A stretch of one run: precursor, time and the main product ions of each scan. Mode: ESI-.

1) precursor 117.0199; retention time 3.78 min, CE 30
<pre>
92.6205; 100
56.0801; 91
79.8301; 87
109.8614; 83
70.2778; 80
85.5548; 77
</pre>

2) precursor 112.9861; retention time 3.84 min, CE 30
<pre>
65.1171; 100
97.7366; 96
84.4113; 95
53.7390; 93
72.6597; 87
</pre>

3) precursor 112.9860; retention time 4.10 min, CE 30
<pre>
97.4405; 100
51.7634; 99
59.3149; 90
81.1590; 82
</pre>

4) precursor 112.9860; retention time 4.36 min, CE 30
<pre>
51.8847; 100
74.3022; 100
102.7509; 96
</pre>

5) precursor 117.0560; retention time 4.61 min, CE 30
<pre>
97.4387; 100
50.7838; 89
103.2488; 74
84.4972; 69
</pre>

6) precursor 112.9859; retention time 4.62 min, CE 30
<pre>
80.3822; 100
</pre>

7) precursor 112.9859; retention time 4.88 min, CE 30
<pre>
63.1221; 100
69.5531; 97
51.6956; 92
57.7044; 82
</pre>

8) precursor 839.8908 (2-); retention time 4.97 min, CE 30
<pre>
839.8890; 100
290.0883; 10
694.2917; 10
142.0513; 9
694.7953; 9
128.0355; 8
127.0503; 6
242.1137; 5
1006.4871; 5
466.2304; 5
988.4764; 5
685.2874; 4
502.7248; 4
181.0612; 4
1007.5031; 3
685.7891; 3
503.2222; 3
238.0844; 3
224.1039; 3
138.0555; 3
830.8622; 3
1390.5948; 3
</pre>

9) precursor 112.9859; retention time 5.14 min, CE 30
<pre>
54.1899; 100
89.2346; 91
54.7954; 88
</pre>

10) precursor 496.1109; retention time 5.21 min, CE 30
<pre>
433.1137; 100
67.9347; 81
313.0734; 61
285.0771; 32
67.9308; 18
343.0805; 18
139.9814; 13
93.1243; 13
460.5525; 12
303.1974; 12
</pre>

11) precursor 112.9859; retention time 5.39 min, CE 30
<pre>
65.4614; 100
98.8849; 99
68.4410; 91
62.6825; 91
66.2786; 91
50.7943; 90
90.2915; 90
</pre>

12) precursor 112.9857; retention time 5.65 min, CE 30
<pre>
92.1948; 100
107.8176; 98
97.2709; 91
85.6901; 87
</pre>

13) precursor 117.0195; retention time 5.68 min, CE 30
<pre>
101.9866; 100
68.4065; 89
</pre>

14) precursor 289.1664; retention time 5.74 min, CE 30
<pre>
289.1653; 100
239.8842; 31
54.8946; 25
</pre>

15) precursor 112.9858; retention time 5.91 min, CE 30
<pre>
97.4403; 100
92.4408; 92
59.6557; 85
81.9462; 84
80.2690; 81
55.7849; 81
</pre>

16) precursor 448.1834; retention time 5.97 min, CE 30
<pre>
61.9885; 100
147.1672; 1
</pre>

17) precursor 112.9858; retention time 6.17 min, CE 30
<pre>
68.0474; 100
97.4370; 50
59.0841; 17
52.1620; 17
111.3532; 17
55.3304; 16
</pre>

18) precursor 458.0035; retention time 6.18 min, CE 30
<pre>
61.9884; 100
68.0121; 7
458.0041; 2
317.9344; 1
214.1707; 1
137.1063; 1
60.0276; 1
</pre>

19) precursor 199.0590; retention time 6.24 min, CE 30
<pre>
131.0713; 100
142.9465; 14
85.0659; 13
98.9567; 9
114.9517; 7
170.9418; 7
154.9468; 4
132.0751; 3
126.9519; 2
97.0295; 2
101.0612; 1
83.0504; 1
</pre>

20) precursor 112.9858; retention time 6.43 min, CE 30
<pre>
94.8279; 100
</pre>

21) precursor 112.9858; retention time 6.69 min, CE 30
<pre>
88.8343; 100
62.5499; 92
</pre>

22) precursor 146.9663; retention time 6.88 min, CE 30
<pre>
61.9885; 100
102.9489; 31
119.0502; 13
87.9253; 9
106.9328; 5
111.0276; 5
111.9910; 4
137.1340; 4
76.0623; 4
</pre>

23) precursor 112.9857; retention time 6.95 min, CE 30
<pre>
67.8641; 100
97.4386; 63
72.2633; 12
92.4235; 12
52.8444; 12
</pre>

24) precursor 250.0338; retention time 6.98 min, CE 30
<pre>
61.9885; 100
165.0559; 40
147.0452; 15
250.0349; 10
207.0665; 6
192.0434; 3
58.0300; 2
57.0355; 2
148.0533; 2
102.0179; 2
164.0719; 2
94.8684; 2
195.0334; 2
</pre>

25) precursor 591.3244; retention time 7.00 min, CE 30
<pre>
67.7979; 100
97.4373; 43
67.7940; 24
418.5175; 15
56.4545; 14
133.9199; 12
94.6658; 12
114.4711; 12
52.3203; 12
52.3986; 11
157.4720; 11
114.7234; 11
</pre>

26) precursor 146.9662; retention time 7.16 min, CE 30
<pre>
61.9884; 100
102.9486; 27
123.9463; 6
58.9589; 5
86.9020; 4
124.0438; 3
</pre>

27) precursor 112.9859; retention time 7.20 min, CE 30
<pre>
55.5515; 100
52.5391; 94
54.0212; 89
94.5180; 74
59.9054; 72
</pre>

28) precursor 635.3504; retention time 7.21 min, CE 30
<pre>
61.9885; 100
238.7342; 67
546.9006; 56
420.0239; 53
52.9503; 50
411.4050; 50
</pre>

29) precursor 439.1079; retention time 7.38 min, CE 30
<pre>
439.1078; 100
61.9885; 89
329.1400; 52
79.9574; 31
175.0770; 14
178.0640; 7
160.0533; 5
96.9603; 3
192.0795; 3
330.1450; 3
193.0858; 3
177.0557; 3
164.0484; 3
236.0899; 2
262.2171; 2
320.1960; 2
235.0048; 2
247.9740; 2
204.2263; 2
99.0204; 2
186.1103; 2
</pre>

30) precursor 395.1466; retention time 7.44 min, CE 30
<pre>
61.9885; 100
373.4026; 2
107.9308; 2
267.0701; 1
213.7684; 1
342.4195; 1
150.0338; 1
285.0912; 1
</pre>

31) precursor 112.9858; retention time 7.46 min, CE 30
<pre>
76.7932; 100
92.6619; 93
84.8328; 89
108.4828; 84
92.1382; 84
96.7523; 82
51.8064; 82
83.0988; 80
</pre>

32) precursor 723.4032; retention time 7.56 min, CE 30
<pre>
61.9884; 100
96.8995; 28
576.8218; 26
366.1152; 24
</pre>

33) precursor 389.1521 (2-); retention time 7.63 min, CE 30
<pre>
389.1519; 100
96.9601; 61
278.6067; 20
460.2531; 17
279.6147; 8
681.3412; 6
461.2556; 5
68.2331; 5
97.4405; 4
279.1078; 3
462.2675; 3
478.2624; 3
79.9576; 2
682.3364; 2
772.7109; 2
100.0407; 2
446.2376; 2
667.8889; 1
383.7206; 1
124.0071; 1
430.1479; 1
178.4871; 1
</pre>

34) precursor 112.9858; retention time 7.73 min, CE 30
<pre>
97.4386; 100
106.3973; 90
</pre>

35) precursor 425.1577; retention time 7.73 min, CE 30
<pre>
61.9885; 100
97.4382; 6
176.5322; 1
297.5771; 1
</pre>

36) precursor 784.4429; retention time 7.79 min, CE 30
<pre>
61.9885; 100
772.8009; 2
238.1749; 1
131.1640; 1
654.5401; 1
368.1787; 1
372.0625; 1
</pre>

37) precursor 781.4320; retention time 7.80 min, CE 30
<pre>
781.4382; 100
772.4954; 62
634.8434; 60
649.1365; 53
74.8740; 53
61.0149; 47
</pre>

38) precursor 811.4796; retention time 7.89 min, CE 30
<pre>
61.9884; 100
772.8104; 47
490.2227; 38
729.7886; 36
368.0898; 35
73.1047; 32
182.9598; 31
193.1739; 30
122.9921; 28
</pre>

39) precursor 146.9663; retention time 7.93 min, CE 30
<pre>
61.9884; 100
102.9487; 21
87.9255; 6
123.9468; 4
</pre>

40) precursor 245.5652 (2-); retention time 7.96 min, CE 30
<pre>
245.5650; 100
79.9574; 51
262.1117; 51
97.4381; 15
229.0180; 14
227.1296; 8
149.0614; 8
411.1726; 5
263.1151; 5
71.8537; 3
165.1280; 3
430.4921; 3
56.3983; 3
63.7015; 2
64.4529; 2
90.8587; 2
78.7717; 2
130.0557; 2
54.1495; 2
</pre>

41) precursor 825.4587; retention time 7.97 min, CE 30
<pre>
583.2553; 100
393.2297; 80
286.0865; 77
600.1562; 75
505.1790; 73
168.9372; 71
130.8743; 71
277.3036; 64
199.0741; 64
153.9336; 62
103.9405; 62
84.0670; 57
</pre>

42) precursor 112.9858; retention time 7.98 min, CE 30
<pre>
63.0578; 100
53.7078; 84
63.1567; 82
87.2218; 81
92.0855; 76
</pre>

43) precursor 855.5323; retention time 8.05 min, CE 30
<pre>
61.9884; 100
116.8679; 43
714.4422; 41
780.5464; 40
473.9243; 39
428.8049; 39
115.1067; 36
</pre>

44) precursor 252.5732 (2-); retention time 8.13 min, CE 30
<pre>
252.5729; 100
79.9574; 98
262.1123; 67
425.1873; 10
68.8842; 9
137.0610; 6
263.1161; 6
97.4391; 5
426.1912; 4
80.9652; 4
243.0348; 3
384.9038; 3
202.8348; 3
377.6090; 3
235.5844; 3
112.3833; 3
79.4276; 2
</pre>

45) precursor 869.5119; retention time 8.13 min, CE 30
<pre>
333.1415; 100
475.2001; 96
208.9303; 91
80.0791; 89
</pre>

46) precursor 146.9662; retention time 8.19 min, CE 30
<pre>
61.9884; 100
102.9488; 14
87.9254; 5
112.0001; 2
79.0548; 2
90.9337; 2
</pre>

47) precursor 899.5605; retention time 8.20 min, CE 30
<pre>
97.4396; 100
69.1770; 79
120.8316; 63
103.4007; 51
95.2087; 49
182.5933; 48
72.8406; 47
75.4565; 47
210.4865; 47
143.2876; 46
65.8620; 45
250.8166; 44
</pre>

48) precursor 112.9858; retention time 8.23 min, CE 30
<pre>
69.5338; 100
97.4398; 60
82.2250; 38
56.7866; 35
80.3760; 34
</pre>

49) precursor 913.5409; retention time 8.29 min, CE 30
<pre>
772.6359; 100
670.4006; 81
193.1559; 78
195.9542; 63
</pre>

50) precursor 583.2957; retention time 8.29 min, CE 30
<pre>
583.2954; 100
96.9601; 19
161.9889; 2
232.8570; 1
</pre>

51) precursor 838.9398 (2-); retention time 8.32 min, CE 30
<pre>
838.9405; 100
128.0355; 21
738.3264; 17
501.2594; 10
164.0719; 9
739.3295; 9
233.1054; 8
521.2800; 7
891.4835; 5
259.1452; 5
354.1901; 5
829.9115; 5
331.1777; 4
830.4091; 4
127.0505; 4
630.3021; 4
313.1664; 4
921.4914; 4
363.2085; 3
373.1993; 3
502.2615; 3
312.1674; 3
</pre>

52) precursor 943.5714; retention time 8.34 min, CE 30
<pre>
68.2239; 100
97.4390; 61
218.4271; 21
68.3152; 20
162.5451; 18
376.8874; 17
100.3137; 17
101.7942; 17
138.4102; 16
117.1725; 16
</pre>

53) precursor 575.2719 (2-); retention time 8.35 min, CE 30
<pre>
552.2695; 100
552.7712; 41
943.5286; 24
101.0245; 13
113.0247; 9
85.0296; 8
553.2705; 7
944.5298; 7
811.4697; 6
471.2440; 6
89.0243; 5
97.4397; 4
99.0089; 4
1105.5571; 3
131.0353; 3
161.0459; 2
552.3583; 2
925.5433; 2
471.7442; 2
83.0137; 2
104.8366; 1
159.0296; 1
</pre>

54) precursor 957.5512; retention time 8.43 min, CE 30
<pre>
869.5158; 100
103.9952; 85
263.1041; 80
76.4711; 80
</pre>

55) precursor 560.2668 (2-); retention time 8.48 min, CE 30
<pre>
537.2632; 100
537.7651; 47
97.4379; 39
913.5309; 21
771.9371; 15
771.8010; 15
1087.7668; 13
143.8848; 12
719.1381; 11
101.0247; 11
190.4010; 11
164.6418; 11
422.3853; 11
79.8802; 10
162.8235; 10
96.3753; 9
110.5794; 9
83.7179; 9
113.0245; 9
</pre>

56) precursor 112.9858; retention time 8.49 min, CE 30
<pre>
78.5892; 100
101.4957; 85
109.6541; 76
</pre>

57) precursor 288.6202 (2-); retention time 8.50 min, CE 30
<pre>
288.6198; 100
96.9601; 21
480.2793; 8
481.2820; 2
469.0022; 1
82.2759; 1
257.6097; 1
110.8783; 1
550.2674; 1
245.3280; 1
140.8580; 1
</pre>

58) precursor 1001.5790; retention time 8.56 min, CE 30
<pre>
97.4393; 100
795.8172; 16
939.3418; 13
69.4185; 12
223.2240; 12
230.4781; 12
147.5575; 10
</pre>

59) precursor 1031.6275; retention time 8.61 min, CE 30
<pre>
97.4409; 100
772.7611; 63
284.7584; 40
213.4539; 39
204.5974; 38
143.4018; 36
105.4968; 36
114.8987; 35
177.2787; 35
</pre>

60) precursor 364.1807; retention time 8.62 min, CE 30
<pre>
364.1806; 100
285.0406; 22
234.0807; 7
79.9573; 5
74.0246; 3
124.0070; 3
106.9807; 3
96.9602; 2
221.0153; 2
338.8705; 2
</pre>

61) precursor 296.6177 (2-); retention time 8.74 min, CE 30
<pre>
296.6175; 100
96.9601; 24
496.2750; 12
497.2760; 3
97.4402; 3
68.3417; 2
68.5988; 2
68.3386; 2
124.0070; 1
68.3449; 1
182.0821; 1
88.1606; 1
51.8403; 1
339.0381; 1
68.6046; 1
59.8883; 1
</pre>

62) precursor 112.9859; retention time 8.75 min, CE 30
<pre>
71.0622; 100
58.1105; 92
</pre>

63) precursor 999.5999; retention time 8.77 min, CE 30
<pre>
999.5995; 100
101.0247; 6
105.0558; 6
111.0673; 4
111.0594; 3
72.9931; 3
772.1005; 2
75.0089; 2
294.0538; 2
</pre>

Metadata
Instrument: Thermo Scientific Q Exactive Plus
Repository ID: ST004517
